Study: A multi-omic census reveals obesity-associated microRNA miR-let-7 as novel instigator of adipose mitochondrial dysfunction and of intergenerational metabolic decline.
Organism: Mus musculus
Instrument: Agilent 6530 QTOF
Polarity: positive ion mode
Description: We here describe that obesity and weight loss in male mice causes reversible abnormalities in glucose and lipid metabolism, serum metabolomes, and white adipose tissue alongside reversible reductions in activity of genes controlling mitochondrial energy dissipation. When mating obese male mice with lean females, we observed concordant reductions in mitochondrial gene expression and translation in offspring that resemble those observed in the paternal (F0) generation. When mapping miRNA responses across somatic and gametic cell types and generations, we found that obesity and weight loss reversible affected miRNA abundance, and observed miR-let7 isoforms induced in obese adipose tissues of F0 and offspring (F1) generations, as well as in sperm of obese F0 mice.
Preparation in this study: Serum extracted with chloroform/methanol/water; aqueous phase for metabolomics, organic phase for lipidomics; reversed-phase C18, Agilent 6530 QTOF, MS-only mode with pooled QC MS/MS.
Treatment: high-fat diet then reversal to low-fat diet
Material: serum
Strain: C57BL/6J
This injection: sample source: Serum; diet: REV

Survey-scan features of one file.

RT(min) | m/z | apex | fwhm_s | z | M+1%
5.32 | 719.237 | 9.2e2 | 2 | - | -
5.32 | 308.148 | 7.3e2 | 2 | - | -
5.34 | 741.286 | 2.3e3 | 2 | 1 | 35
5.35 | 185.114 | 8.4e2 | 3 | - | -
5.36 | 395.144 | 1.2e3 | 3 | - | -
5.36 | 205.083 | 3.8e3 | 2 | 1 | 12
5.36 | 385.177 | 1.8e3 | 2 | - | -
5.37 | 246.241 | 2.3e3 | 2 | - | -
5.37 | 89.060 | 1.4e3 | 2 | - | -
5.37 | 382.697 | 2.1e3 | 3 | 2 | 49
5.37 | 439.172 | 1.7e3 | 8 | - | -
5.37 | 351.122 | 6.7e2 | 5 | - | -
5.38 | 813.360 | 1.7e3 | 3 | 1 | 50
5.38 | 404.709 | 2.7e3 | 2 | 2 | 42
5.38 | 200.127 | 2.6e3 | 3 | - | -
5.38 | 808.405 | 1.9e3 | 2 | 1 | 53
5.38 | 116.070 | 1.1e3 | 3 | - | -
5.39 | 346.124 | 1.9e3 | 2 | - | -
5.39 | 440.180 | 7.0e2 | 3 | - | -
5.39 | 122.054 | 2.0e3 | 9 | - | -
5.41 | 426.718 | 1.6e3 | 2 | 2 | 39
5.41 | 230.175 | 2.1e3 | 1 | - | -
5.41 | 212.165 | 1.7e3 | 2 | - | -
5.41 | 158.002 | 1.1e3 | 14 | - | -
5.41 | 171.148 | 7.9e2 | 1 | - | -
5.41 | 103.955 | 7.7e2 | 11 | - | -
5.41 | 101.076 | 7.6e2 | 4 | - | -
5.42 | 151.111 | 6.8e2 | 3 | - | -
5.43 | 98.982 | 6.6e2 | 3 | - | -
5.43 | 89.059 | 1.7e3 | 2 | - | -
5.43 | 141.025 | 8.8e2 | 2 | - | -
5.43 | 139.075 | 7.1e2 | 2 | - | -
5.44 | 133.084 | 3.0e3 | 3 | - | -
5.44 | 266.086 | 1.7e3 | 3 | - | -
5.45 | 143.035 | 1.1e3 | 26 | - | -
5.45 | 114.067 | 9.8e2 | 10 | - | -
5.46 | 274.185 | 2.3e3 | 2 | - | -
5.46 | 358.129 | 7.9e2 | 2 | - | -
5.47 | 461.152 | 1.1e3 | 2 | - | -
5.47 | 585.268 | 9.9e2 | 1 | - | -
5.48 | 304.026 | 2.1e3 | 2 | - | -
5.48 | 793.335 | 1.3e3 | 1 | - | -
5.49 | 77.039 | 3.6e3 | 6 | - | -
5.49 | 103.052 | 8.5e2 | 6 | - | -
5.49 | 102.129 | 7.3e2 | 11 | - | -
5.50 | 202.144 | 3.6e3 | 2 | - | -
5.51 | 263.089 | 3.8e3 | 2 | - | -
5.51 | 241.108 | 1.7e3 | 1 | - | -
5.52 | 205.085 | 1.9e3 | 2 | - | -
5.53 | 133.085 | 2.3e3 | 5 | - | -
5.54 | 209.116 | 2.3e3 | 4 | - | -
5.54 | 122.060 | 2.3e3 | 9 | - | -
5.55 | 200.237 | 1.2e3 | 2 | - | -
5.55 | 147.079 | 1.1e3 | 11 | - | -
5.55 | 623.245 | 2.8e3 | 1 | - | -
5.56 | 89.060 | 1.6e3 | 8 | - | -
5.56 | 203.070 | 1.4e3 | 2 | - | -
5.57 | 177.109 | 1.1e3 | 4 | - | -
5.58 | 329.156 | 7.2e2 | 2 | - | -
5.60 | 249.110 | 8.2e2 | 2 | - | -
5.61 | 395.166 | 3.6e3 | 2 | - | -
5.61 | 573.265 | 3.0e3 | 2 | 1 | 31
5.61 | 535.309 | 2.0e3 | 2 | - | -
5.61 | 300.200 | 8.4e2 | 2 | - | -
5.61 | 242.283 | 6.9e2 | 2 | - | -
5.62 | 434.237 | 3.4e3 | 2 | - | -
5.62 | 601.317 | 3.1e3 | 2 | 1 | 25
5.62 | 121.173 | 8.2e2 | 2 | - | -
5.63 | 358.126 | 3.4e3 | 2 | 1 | 23
5.63 | 645.344 | 1.2e3 | 2 | - | -
5.63 | 223.988 | 7.4e2 | 8 | - | -
5.63 | 478.264 | 2.4e3 | 2 | 1 | 28
5.63 | 684.413 | 1.7e3 | 2 | - | -
5.63 | 483.213 | 1.2e3 | 2 | - | -
5.64 | 227.178 | 8.8e2 | 3 | - | -
5.64 | 249.109 | 1.0e3 | 8 | - | -
5.64 | 571.253 | 7.0e2 | 5 | - | -
5.65 | 235.097 | 2.1e3 | 3 | - | -
5.65 | 367.175 | 1.1e3 | 5 | 1 | 41
5.65 | 189.089 | 9.7e2 | 2 | - | -
5.65 | 549.203 | 6.9e2 | 6 | - | -
5.65 | 202.143 | 1.7e3 | 2 | - | -
5.65 | 527.231 | 1.1e3 | 4 | - | -
5.65 | 419.316 | 9.2e2 | 5 | - | -
5.65 | 227.128 | 8.7e2 | 7 | - | -
5.65 | 151.108 | 8.1e2 | 3 | - | -
5.65 | 524.363 | 8.1e2 | 3 | - | -
5.65 | 566.315 | 7.3e2 | 2 | - | -
5.65 | 121.170 | 7.2e2 | 3 | - | -
5.66 | 191.105 | 2.7e3 | 2 | - | -
5.66 | 169.122 | 1.7e3 | 3 | - | -
5.66 | 109.100 | 8.9e2 | 2 | - | -
5.66 | 151.111 | 1.0e3 | 7 | - | -
5.66 | 338.172 | 7.9e2 | 4 | - | -
5.67 | 130.050 | 1.0e3 | 2 | - | -
5.68 | 149.023 | 1.6e3 | 2 | - | -
5.68 | 465.285 | 9.4e2 | 2 | - | -
5.68 | 205.087 | 8.0e2 | 3 | - | -
5.68 | 97.968 | 7.5e2 | 17 | - | -
5.69 | 143.033 | 1.1e3 | 5 | - | -
